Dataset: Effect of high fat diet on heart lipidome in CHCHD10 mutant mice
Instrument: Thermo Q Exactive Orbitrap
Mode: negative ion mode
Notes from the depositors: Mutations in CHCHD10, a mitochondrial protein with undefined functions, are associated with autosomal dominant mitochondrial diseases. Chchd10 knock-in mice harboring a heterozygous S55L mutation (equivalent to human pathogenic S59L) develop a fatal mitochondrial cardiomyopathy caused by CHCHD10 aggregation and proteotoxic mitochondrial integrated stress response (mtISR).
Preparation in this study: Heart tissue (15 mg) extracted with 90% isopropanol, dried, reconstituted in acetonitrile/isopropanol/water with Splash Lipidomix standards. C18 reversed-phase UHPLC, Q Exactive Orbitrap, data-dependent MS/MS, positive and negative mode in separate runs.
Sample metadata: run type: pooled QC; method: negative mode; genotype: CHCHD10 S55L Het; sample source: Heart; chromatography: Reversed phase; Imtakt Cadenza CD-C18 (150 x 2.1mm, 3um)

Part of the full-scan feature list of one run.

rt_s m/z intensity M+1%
301 485.068 3.6e5 -
301 397.226 3.4e5 22
301 1179.662 2.3e5 67
301 732.289 1.6e5 49
301 727.309 1.1e5 -
301 760.261 1.0e5 57
301 1188.635 9.1e4 76
301 753.409 8.4e4 -
302 629.320 5.6e5 -
302 602.301 5.4e5 41
302 665.305 1.9e5 18
302 606.302 8.6e4 -
302 624.312 8.1e4 -
302 552.309 4.5e5 36
302 233.154 1.9e5 -
302 656.320 1.7e5 -
302 546.283 1.1e5 -
302 810.275 1.1e5 70
302 591.287 1.1e5 -
303 726.307 1.9e5 -
303 748.305 1.7e5 37
303 486.069 9.8e4 -
303 684.261 8.4e4 35
303 749.278 8.0e4 -
303 645.304 5.1e5 41
303 696.291 1.8e5 -
304 387.240 9.2e4 -
304 441.252 2.3e5 -
304 652.325 8.9e4 40
305 386.237 3.5e5 -
305 241.181 8.1e4 -
308 570.283 5.0e5 45
308 485.278 1.1e5 -
308 326.187 7.6e5 -
309 393.171 1.8e5 23
309 653.301 4.2e5 45
309 410.161 1.8e5 -
310 327.180 1.8e5 -
310 1166.990 8.0e4 -
311 327.190 1.3e5 -
311 407.220 9.9e4 -
312 706.243 1.1e5 -
312 492.332 9.5e4 -
312 306.076 8.9e4 -
312 740.278 8.4e4 -
313 295.227 7.2e5 22
313 605.320 6.1e5 -
313 672.291 2.5e5 -
313 608.238 2.0e5 -
313 303.232 1.6e5 -
313 718.288 1.5e5 -
313 868.516 1.3e5 -
313 1155.661 1.3e5 -
313 646.286 8.7e4 -
313 872.450 8.4e4 -
313 656.317 8.2e5 36
313 578.301 5.8e5 33
313 528.308 5.8e5 31
313 609.256 4.2e5 -
313 1091.609 2.8e5 57
313 654.235 2.7e5 23
313 644.236 2.3e5 -
313 1131.660 1.8e5 76
313 1466.965 1.6e5 -
313 850.469 1.6e5 49
313 1135.594 1.6e5 -
313 708.288 1.5e5 -
313 736.261 1.5e5 -
313 623.256 1.3e5 -
313 207.029 1.1e5 -
313 317.051 1.1e5 -
313 528.289 8.6e4 -
314 1049.562 6.9e5 49
314 624.202 6.2e5 -
314 640.300 4.1e5 31
314 1071.545 2.6e5 55
314 702.307 2.1e5 65
314 836.510 1.7e5 -
314 323.189 1.6e5 -
314 331.103 1.4e5 -
314 869.519 1.3e5 -
314 1017.593 1.1e5 -
315 450.262 2.8e5 -
315 640.325 2.0e5 48
315 818.464 1.6e5 41
315 722.222 1.4e5 -
315 670.208 1.3e5 -
315 327.233 1.2e5 -
315 361.166 1.0e5 -
315 734.259 2.0e5 -
315 672.208 1.3e5 -
316 622.254 4.1e5 -
316 591.339 2.5e5 -
316 625.205 2.3e5 -
316 724.305 2.3e5 -
316 378.156 2.3e5 -
316 1565.960 2.2e5 -
316 606.324 1.7e5 -
316 610.259 1.4e5 -
316 215.019 1.4e5 -
316 527.286 3.1e5 -
316 660.253 2.3e5 21
316 582.236 1.4e5 -
316 611.312 1.3e5 -
316 738.195 9.7e4 -
317 297.243 6.0e5 27
317 486.343 5.6e5 -
317 293.066 8.8e4 -
317 319.227 1.7e5 -
318 312.172 1.5e5 -
318 250.144 9.1e4 -
319 565.272 1.9e5 -
319 1065.991 1.3e5 -
319 241.181 3.1e5 -
319 1107.661 3.0e5 -
319 1045.614 1.5e5 -
319 709.254 1.1e5 -
320 343.227 3.3e5 30
320 279.232 2.5e5 -
320 705.408 1.9e5 -
320 1135.631 1.7e5 -
320 293.212 1.2e5 -
320 1111.596 1.1e5 -
321 616.302 8.0e5 -
321 533.287 4.2e5 38
321 1151.649 2.8e5 76
321 1100.650 2.1e5 75
321 1266.980 2.1e5 -
321 487.346 2.0e5 -
321 1073.632 1.9e5 -
321 608.356 1.5e5 -
321 665.377 9.6e4 -
322 710.259 5.2e5 42
322 678.307 4.4e5 33
322 648.291 4.1e5 -
322 231.931 3.3e5 -
322 700.305 3.0e5 -
322 844.516 2.3e5 59
322 684.288 1.7e5 -
322 714.255 1.2e5 -
322 778.247 1.2e5 -
322 557.287 7.6e5 32
322 694.287 4.0e5 -
322 271.046 2.2e5 -
322 1108.664 1.8e5 -
322 1140.634 1.4e5 -
323 1043.610 7.7e5 66
323 617.304 2.2e5 -
324 291.160 2.1e5 -
324 556.324 1.1e5 -
325 1019.609 7.3e5 67
326 1001.562 3.5e5 78
326 598.255 2.3e5 35
326 654.340 2.3e5 48
326 433.235 1.7e5 -
326 303.233 1.1e5 -
326 1088.599 1.1e5 -
326 640.301 9.5e4 -
326 600.203 3.5e5 37
326 585.256 2.8e5 40
326 596.333 1.8e5 -
326 1025.561 1.7e5 100
326 584.238 1.5e5 -
326 630.235 1.5e5 -
326 616.325 1.5e5 -
327 568.265 8.2e5 31
327 1023.544 1.7e5 -
327 367.215 1.6e5 -
327 485.266 9.5e4 -
327 648.207 9.3e4 -
327 591.338 8.8e4 -
328 620.260 1.1e5 -
328 698.223 1.1e5 -
328 257.114 8.3e4 -
328 636.254 1.8e5 -
328 558.236 1.5e5 -
329 637.328 2.7e5 25
330 654.304 3.7e5 18
330 267.196 3.3e5 23
330 242.176 8.3e4 -
331 598.307 8.8e5 23
331 665.290 8.2e4 -
331 591.286 2.1e5 47
331 1090.619 1.3e5 105
331 622.287 1.3e5 -
331 701.308 9.6e4 -
332 653.301 8.5e5 -
332 545.269 1.8e5 -
332 279.232 1.6e5 -
332 977.561 1.1e5 49
332 561.255 3.0e5 -
332 648.291 2.7e5 -
332 953.562 2.2e5 46
332 576.202 2.2e5 46
332 639.276 1.9e5 -
332 1063.596 1.8e5 30
332 679.309 1.8e5 -
332 522.283 1.8e5 -
332 574.254 1.7e5 -
332 975.544 1.2e5 -
332 695.291 1.0e5 -
333 554.301 9.9e5 -
333 1083.662 6.3e5 59
333 1151.648 2.1e5 57
333 612.253 1.8e5 -
333 649.307 1.7e5 -
333 415.225 1.3e5 -
333 714.255 9.7e4 -
334 995.610 8.6e5 63
334 544.265 8.0e5 -
334 616.302 5.2e5 37
334 582.323 3.1e5 12
334 301.217 3.0e5 20
334 700.305 2.8e5 -
334 838.559 2.6e5 55
334 705.409 1.7e5 30
334 712.261 1.5e5 -
334 606.235 1.3e5 -
334 460.155 1.2e5 -
334 355.204 1.1e5 -
334 762.274 1.1e5 -
334 596.235 1.1e5 -
334 948.369 9.8e4 -
334 556.297 3.0e5 -
334 678.307 2.8e5 -
334 387.215 2.3e5 -
334 684.288 1.6e5 -
334 419.152 1.5e5 -
334 1045.621 1.4e5 -
334 293.212 1.2e5 -
334 461.267 1.1e5 -
334 1100.651 1.1e5 -
334 402.150 1.0e5 -
335 483.272 7.2e5 25
335 297.243 4.2e5 18
335 630.341 2.6e5 -
336 496.267 3.4e5 -
336 552.330 1.3e5 33
336 534.236 8.4e4 -
336 858.531 2.0e5 52
336 634.323 1.2e5 -
337 527.317 8.7e4 -
337 528.272 7.6e5 29
337 331.103 1.2e5 -
338 567.287 5.8e5 27
339 526.314 3.1e5 -
339 407.187 2.1e5 -
339 363.240 1.4e5 -
339 424.177 1.5e5 20
340 362.237 7.6e5 -
340 658.333 4.1e5 34
340 580.317 1.8e5 -
340 704.323 8.4e4 -
341 607.340 3.1e5 -
341 559.303 2.3e5 31
341 665.291 2.2e5 29
341 642.317 1.3e5 -
341 898.970 1.2e5 -
341 461.267 8.7e4 -
341 801.983 2.7e5 21
341 530.324 1.5e5 -
341 604.317 1.4e5 -
341 624.323 1.1e5 -
341 726.321 9.3e4 29
341 674.305 8.1e4 -
342 784.993 2.3e5 -
342 631.336 1.6e5 -
342 682.333 2.6e5 40
342 554.324 1.0e5 -
342 608.341 8.9e4 -
343 606.341 7.3e5 -
343 560.238 1.0e5 -
343 629.244 8.1e4 -
343 522.283 2.4e5 -
343 545.269 1.7e5 -
343 606.236 1.1e5 -
344 337.205 8.7e5 19
344 609.213 1.5e5 -
344 576.203 1.3e5 24
344 574.254 1.3e5 -
345 577.275 4.2e5 31
345 640.361 3.9e5 37
345 594.266 1.5e5 36
345 612.252 1.4e5 24
345 1166.989 9.2e4 -
345 529.331 8.4e4 -
345 643.318 5.6e5 34
345 307.195 3.3e5 -
345 623.319 2.7e5 -
345 504.273 2.2e5 28
345 554.286 2.0e5 -
345 645.263 1.1e5 -
347 321.243 2.1e5 -
347 250.145 1.5e5 -
347 583.197 1.2e5 37
347 593.303 5.6e5 -
348 551.260 3.5e5 24
348 568.249 1.4e5 -
348 636.351 1.9e5 -
348 619.247 1.2e5 -
348 594.305 2.0e5 27
349 279.233 1.1e5 -
349 388.252 6.9e5 24
349 676.107 1.2e5 36
349 552.330 1.7e5 -
349 950.385 8.6e4 -
350 417.210 1.1e5 -
352 243.196 2.7e5 16
352 444.333 2.0e5 25
352 656.251 8.9e4 -
353 255.233 2.4e5 18
353 626.219 1.3e5 34
353 624.270 1.1e5 36
353 662.269 1.2e5 -
353 594.281 4.5e5 36
353 611.272 1.6e5 26
353 345.243 1.2e5 -
354 570.281 9.6e4 -
355 381.231 5.4e5 -
355 1021.625 9.7e4 72
356 480.309 3.0e5 -
356 654.308 1.2e5 40
356 608.318 6.1e5 28
356 676.305 1.6e5 -
356 552.309 1.0e5 31
356 625.309 8.0e4 -
357 530.301 2.7e5 27
357 592.303 2.0e5 -
357 535.304 1.9e5 -
357 382.235 1.1e5 -
357 558.324 1.1e5 -
357 473.282 3.9e5 38
357 295.227 2.1e5 31
357 620.321 1.2e5 -
357 624.292 1.2e5 -
358 670.288 9.9e4 39
359 619.318 3.6e5 -
359 464.278 8.8e4 30
359 735.296 1.3e5 58
359 495.266 9.1e4 44
360 489.277 3.1e5 37
360 282.252 1.2e5 -
361 470.348 3.7e5 27
361 538.336 1.4e5 42
361 684.349 8.6e4 39
361 616.361 1.0e6 34
361 608.356 9.1e4 34
362 281.248 5.7e5 -
362 425.257 3.2e5 23
362 409.236 3.3e5 -
362 554.287 2.7e5 36
364 585.304 6.1e5 28
364 624.305 2.0e5 -
364 1466.969 1.6e5 -
364 236.105 9.0e4 -
364 651.325 2.6e5 22
364 770.307 1.6e5 -
364 764.290 1.4e5 45
364 513.309 1.4e5 -
365 618.317 5.2e5 -
365 702.321 4.3e5 31
365 650.307 3.2e5 -
365 696.304 3.0e5 37
365 680.323 2.5e5 47
365 488.359 2.2e5 -
365 299.259 2.1e5 -
365 469.283 2.0e5 25
365 686.304 1.8e5 33
365 714.276 1.6e5 -
365 1104.684 1.4e5 -
365 321.243 1.3e5 -
365 718.295 1.3e5 -
365 711.269 1.0e5 67
365 572.383 9.9e4 -
365 626.302 9.6e4 -
366 506.324 1.0e6 35
366 1087.693 7.7e5 67
366 1155.679 3.1e5 79
366 707.424 2.7e5 32
366 566.300 2.4e5 -
366 748.311 8.0e4 -
367 1146.648 1.8e5 -
368 1129.664 4.3e5 70
368 1078.666 2.9e5 39
368 1051.648 2.3e5 -
368 407.220 2.3e5 -
369 1557.008 4.7e5 67
369 625.308 2.2e5 -
369 435.251 1.9e5 -
369 255.232 1.1e5 -
370 1052.652 5.8e5 55
370 598.288 2.9e5 -
370 539.997 2.7e5 -
370 686.259 1.3e5 -
370 1530.992 9.3e5 74
370 592.302 8.8e5 -
370 624.291 5.3e5 -
370 1025.633 4.3e5 62
370 692.995 4.3e5 -
370 1165.618 2.3e5 -
